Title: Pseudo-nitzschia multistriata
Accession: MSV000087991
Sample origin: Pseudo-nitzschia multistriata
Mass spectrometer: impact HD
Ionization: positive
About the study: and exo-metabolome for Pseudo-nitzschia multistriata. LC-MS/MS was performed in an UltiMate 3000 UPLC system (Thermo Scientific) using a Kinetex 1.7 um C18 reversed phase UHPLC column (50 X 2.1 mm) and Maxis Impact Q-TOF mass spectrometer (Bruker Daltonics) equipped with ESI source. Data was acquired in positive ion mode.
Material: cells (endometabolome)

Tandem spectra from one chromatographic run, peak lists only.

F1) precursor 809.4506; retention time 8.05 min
809.4492;999
555.2199;179
581.2401;135
587.4612;128
311.2518;64
582.2457;57
197.0577;54
185.0544;48
95.0491;31
557.2177;31
581.4147;31
335.1692;31

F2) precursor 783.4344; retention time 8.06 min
783.4352;999
122.0653;603
561.4453;570
555.2143;414
124.0562;341
607.3896;223
184.0509;171
551.3313;166
495.2615;155
556.2196;153
562.4489;144
552.3289;126
663.4556;126
351.2425;107
664.4530;74
123.0625;70
557.2183;70
325.2229;65
781.4272;65
496.2624;56
194.9809;46
431.0565;44
439.2052;44
311.2439;41
608.3812;40
118.0925;39
549.4716;37
559.4304;36

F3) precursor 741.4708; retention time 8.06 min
194.9803;999
551.3254;150
495.2585;148
607.3900;139
548.4763;128
741.4616;123
569.4489;105
547.4710;104
608.3950;97
552.3267;90
80.0117;80
570.4538;78
176.9657;76
372.1848;73
571.4663;66
549.5046;63
80.9951;61
198.9483;58
195.9817;58
664.4704;56
663.4661;53
550.4916;46
137.1042;44

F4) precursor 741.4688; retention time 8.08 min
194.9803;999
551.3259;170
547.4721;126
495.2605;95
607.3937;86
548.4763;74
741.4788;64
571.4614;58
550.4893;53
80.0102;52
552.3365;52
738.4440;48
569.4523;42
237.2025;41
496.2686;40
109.0654;36
663.4589;36
487.2385;33
123.0499;32
739.6129;31
608.4293;30

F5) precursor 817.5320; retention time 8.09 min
817.5314;999
757.5132;109
211.0712;52
758.5036;51
588.4731;49
814.4565;49
587.4703;47
285.2287;44
244.9310;42
281.1309;40

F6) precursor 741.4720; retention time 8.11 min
194.9814;999
547.4703;114
663.4526;101
569.4545;90
80.0116;88
551.3151;73
607.3906;67
738.4446;61
741.4780;58
549.4835;53
237.2004;53
571.4708;49
495.2646;48
192.9626;46
548.4765;46
195.9846;44
219.0792;37
81.0324;36
136.0312;33
439.1989;32
135.0865;32
425.2092;31
552.3442;30
609.4028;29

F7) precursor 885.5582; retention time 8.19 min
591.2598;999
592.2592;486
609.2721;464
610.2701;235
885.5549;228
549.2463;145
531.2383;133
608.2623;128
593.2632;125
563.2271;111
559.2363;76
867.5585;76
868.5469;73
577.2338;58
535.2294;45
611.2770;45
550.2520;41
612.2925;40
548.2368;38
560.2525;38
515.2445;35
503.2012;32
590.2523;32
533.2482;31
426.2134;29
881.6129;29

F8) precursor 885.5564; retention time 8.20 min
591.2579;999
609.2723;648
592.2628;511
610.2690;262
608.2667;253
885.5515;142
593.2631;109
531.2440;106
611.2723;98
549.2528;77
559.2314;74
867.5397;71
560.2302;68
533.2574;47
579.2649;44
532.2349;43
548.2442;41
581.2693;40

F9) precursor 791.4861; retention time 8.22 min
194.9812;999
562.4506;314
132.1072;218
561.4454;185
619.4818;158
563.4551;132
313.2577;101
597.4833;95
311.2425;76
789.4732;75
325.2239;67
608.3920;64
184.0445;60
495.2539;57
553.3368;53
607.3777;52
552.3199;49
351.2426;47
620.4699;45
565.4706;43
314.2661;42

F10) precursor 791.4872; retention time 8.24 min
194.9799;999
562.4517;310
561.4474;194
597.4886;194
791.4897;143
619.4666;134
563.4514;115
132.1081;112
130.1295;102
789.4724;89
599.4903;77
551.3387;75
620.4823;71
93.0342;65
564.4731;63
495.2599;59
663.4438;57
395.1910;55
105.0335;51
495.3141;50
313.2654;48
607.3876;48
441.2144;45

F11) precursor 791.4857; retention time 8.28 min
194.9820;999
562.4521;332
563.4581;142
597.4886;126
561.4445;116
791.4837;115
619.4741;100
127.0916;64
598.5053;59
620.4728;59
132.1071;55
789.4783;55
479.2204;53
551.3224;45
608.3879;45
599.4841;42
124.0569;41
351.2400;41
131.0872;39
130.0570;39
176.9643;39
325.2114;37
352.2411;37
617.4568;37
443.2139;35
663.4529;34
195.9877;32
415.2138;32

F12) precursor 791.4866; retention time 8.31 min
194.9805;999
562.4481;306
561.4451;219
563.4620;195
597.4769;153
791.4908;141
664.4599;85
130.1302;77
127.0936;76
495.2626;73
564.4672;72
176.9655;68
124.0542;65
788.4780;64
195.9850;63
479.2125;62
608.3922;61
637.4744;60
598.4929;59
619.4684;58
789.4658;55
209.0545;54
325.2249;48
313.2576;47
323.1410;46
311.2480;42
353.2480;40
663.4529;39

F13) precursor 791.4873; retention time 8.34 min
194.9815;999
562.4529;266
791.4861;167
563.4579;165
619.4712;113
561.4451;96
597.4911;89
479.2115;84
598.4887;69
789.4606;66
480.2106;57
127.0903;55
617.4707;50
552.2427;47
132.1051;46
431.1978;44
439.2015;41
607.3888;41
175.0875;39
665.4479;38
551.3287;35
788.4842;34

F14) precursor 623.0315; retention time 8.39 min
623.0331;999
540.0052;840
558.0139;376
477.9846;325
475.9864;220
393.9629;201
455.9816;181
415.9638;164
413.9688;151
541.0042;110
351.9518;86
329.9474;81
289.9304;78
331.9440;73
478.9842;60
411.9775;56
416.9492;55
353.9448;51
457.9778;51
204.9527;47
559.0156;42
433.9794;39
391.9627;34
247.9108;34
333.9352;34
290.9150;34

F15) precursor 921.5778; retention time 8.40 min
599.2823;999
583.2523;928
611.2511;733
598.2747;598
584.2570;460
610.2444;460
582.2438;347
921.5757;330
600.2878;290
612.2491;265
877.5873;262
878.5956;257
643.2700;255
862.5626;252
889.5536;250
861.5621;229
523.2364;205
890.5514;186
566.2554;182
642.2717;179
607.2587;178
641.2607;157
567.2577;142
601.2946;126
644.2551;108
625.2177;101
585.2571;91
438.2375;91

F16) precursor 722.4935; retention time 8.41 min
551.3256;999
495.2596;835
607.3892;713
663.4567;341
552.3295;294
496.2628;293
608.3959;284
685.4389;266
439.1957;248
548.4685;160
664.4610;154
547.4703;148
549.4888;91
440.2000;82
553.3247;65
497.2659;60
686.4476;59
609.3999;53
237.2042;51
383.1346;34
255.0986;32
122.0648;32
665.4706;31
139.1200;29
522.4564;29
311.2434;26

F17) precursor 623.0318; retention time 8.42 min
540.0026;999
623.0320;877
558.0142;340
477.9821;261
393.9632;229
475.9872;179
455.9815;159
415.9655;124
541.0079;96
413.9680;71
287.9334;69
289.9303;66
559.0192;66
291.9216;64
478.9816;62
351.9551;61
331.9454;60
353.9500;52
204.9489;47
416.9528;47
352.9375;46
495.9936;44
457.9785;39
268.9674;39
329.9500;38
269.9200;37
411.9730;34
349.9500;34

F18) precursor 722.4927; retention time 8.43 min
551.3256;999
495.2627;967
607.3915;942
663.4542;533
552.3303;401
496.2654;350
608.3942;329
685.4395;299
664.4576;217
439.1943;184
547.4662;130
548.4666;124
440.1991;103
549.4879;98
553.3362;83
686.4384;78
609.4081;62
311.2439;62
665.4620;59
497.2717;44
550.4858;42
521.4584;36
552.2729;30
237.2050;29
383.1344;28
237.0883;27

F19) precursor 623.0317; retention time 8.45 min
540.0034;999
623.0324;945
477.9843;391
558.0141;315
393.9622;208
455.9837;193
475.9892;189
413.9690;126
541.0057;124
351.9495;111
415.9638;106
331.9452;93
373.9513;84
289.9285;71
353.9443;70
269.9222;65
457.9750;63
329.9483;51
542.0075;50
290.9135;50
333.9389;49
395.9576;49
245.9196;47
352.9368;45
287.9327;42
247.9150;41
495.9961;41
371.9584;36

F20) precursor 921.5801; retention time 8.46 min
583.2540;999
599.2834;774
598.2766;545
611.2494;447
600.2878;428
610.2437;390
889.5478;371
877.5921;353
567.2592;340
584.2556;274
861.5580;271
643.2762;259
582.2474;245
612.2601;188
642.2595;155
539.2656;131
878.5829;128
862.5670;126
890.5532;118
644.2764;113
523.2307;109
566.2523;107
845.5613;96
585.2632;95
643.2283;89
438.2387;80
863.5585;78
511.2616;74

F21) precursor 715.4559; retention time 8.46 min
194.9806;999
521.4532;266
715.4564;140
547.4678;80
543.4374;72
522.4500;66
195.9819;63
211.1848;51
95.0512;38
523.4640;33
85.0648;30
311.2419;28
135.0882;28
237.2002;28
479.2320;24
219.1947;23
256.1137;23
312.2497;20

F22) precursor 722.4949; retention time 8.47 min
551.3266;999
495.2638;921
607.3887;792
663.4554;376
496.2672;356
608.3922;307
685.4379;271
552.3300;191
547.4740;155
549.4818;137
664.4548;125
439.1987;108
553.3278;95
686.4409;81
237.2026;81
548.4738;75
313.2572;53
609.4037;43
522.4562;39
665.4580;39
465.2357;29
138.0617;28
521.4572;27
497.2690;27
550.4904;27
109.0697;25
121.0686;25
327.0681;24

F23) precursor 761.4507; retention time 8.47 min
535.4308;999
536.4322;317
184.0502;276
325.2255;189
198.9526;117
607.3932;98
551.2493;86
102.0941;84
248.9867;84
230.9699;74
285.2315;70
552.2567;51
608.3945;48
162.9476;45
151.0430;44
194.9756;44
195.0817;42
326.2329;41
251.1798;40

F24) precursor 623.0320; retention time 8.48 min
540.0033;999
623.0328;983
477.9827;410
558.0159;367
393.9622;254
455.9840;250
475.9880;178
415.9654;143
413.9690;134
331.9401;115
351.9504;97
541.0064;78
478.9884;74
289.9255;69
457.9792;55
290.9119;53
353.9464;53
493.9978;48
411.9776;46
373.9516;45
559.0203;44
395.9569;43
274.9191;42
289.9975;41
349.9512;41
287.9360;41
416.9509;39
391.9731;39

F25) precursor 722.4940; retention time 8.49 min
551.3255;999
495.2631;938
607.3922;929
663.4546;456
608.3943;339
552.3284;256
496.2666;232
685.4361;198
664.4658;187
549.4822;182
547.4699;164
439.2045;107
548.4712;104
497.2664;86
440.2081;71
686.4500;47
237.2039;45
550.4987;44
313.2610;44
665.4537;42
121.0710;42
553.3275;41
363.1610;38
149.1038;35
609.4067;35
383.1325;32
311.2511;30
521.4573;29

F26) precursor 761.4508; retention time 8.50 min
535.4327;999
536.4358;397
184.0500;267
325.2213;182
761.4467;142
285.2262;93
551.2446;87
537.4326;65
552.3315;55
607.3925;52
185.0558;41
353.1500;39
102.0937;38
663.4626;37
533.2315;35
419.1848;34
551.3321;33

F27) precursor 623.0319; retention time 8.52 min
623.0318;999
540.0048;938
477.9860;339
558.0126;269
393.9617;201
475.9908;184
455.9830;150
541.0059;119
413.9713;111
415.9685;96
331.9433;77
289.9276;69
351.9455;66
373.9512;57
414.9550;52
353.9476;50
478.9783;45
457.9762;44
245.9174;44
287.9291;43
329.9471;43
125.9593;42
311.9350;39
269.9195;39
290.9134;33
352.9366;32
395.9590;32
291.9235;31

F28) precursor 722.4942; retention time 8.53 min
551.3287;999
607.3895;803
495.2605;762
552.3297;350
663.4528;307
496.2661;272
664.4557;202
547.4702;181
608.3927;180
685.4362;159
439.1994;141
548.4792;132
549.4777;91
497.2695;68
553.3323;61
311.2448;49
521.4541;44
440.2061;42
665.4610;37
83.0496;36
95.0496;31
363.1670;31
686.4458;31
135.0865;31
609.3918;31
383.1270;30
550.4888;25
107.0531;23

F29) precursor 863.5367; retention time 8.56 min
585.2337;999
498.2243;389
525.2095;315
586.2327;294
584.2212;190
496.2118;173
481.2162;160
482.2224;124
863.5363;98
497.2069;97
587.2463;91
499.2254;77
526.2242;65
524.2087;55
861.4793;55
450.1844;39
622.0247;34
583.2144;31

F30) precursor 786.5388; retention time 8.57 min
561.4468;999
124.0560;880
783.4323;740
122.0650;734
563.4624;644
551.3286;548
784.4361;470
562.4527;450
194.9804;442
607.3950;435
555.2206;411
495.2615;385
663.4537;280
325.2236;263
608.3980;185
556.2246;172
552.3337;140
551.2477;136
564.4655;134
496.2653;132
664.4633;115
439.2020;92
577.2674;87
127.0943;82
123.0651;77
285.2294;72
353.2547;71
597.4843;60
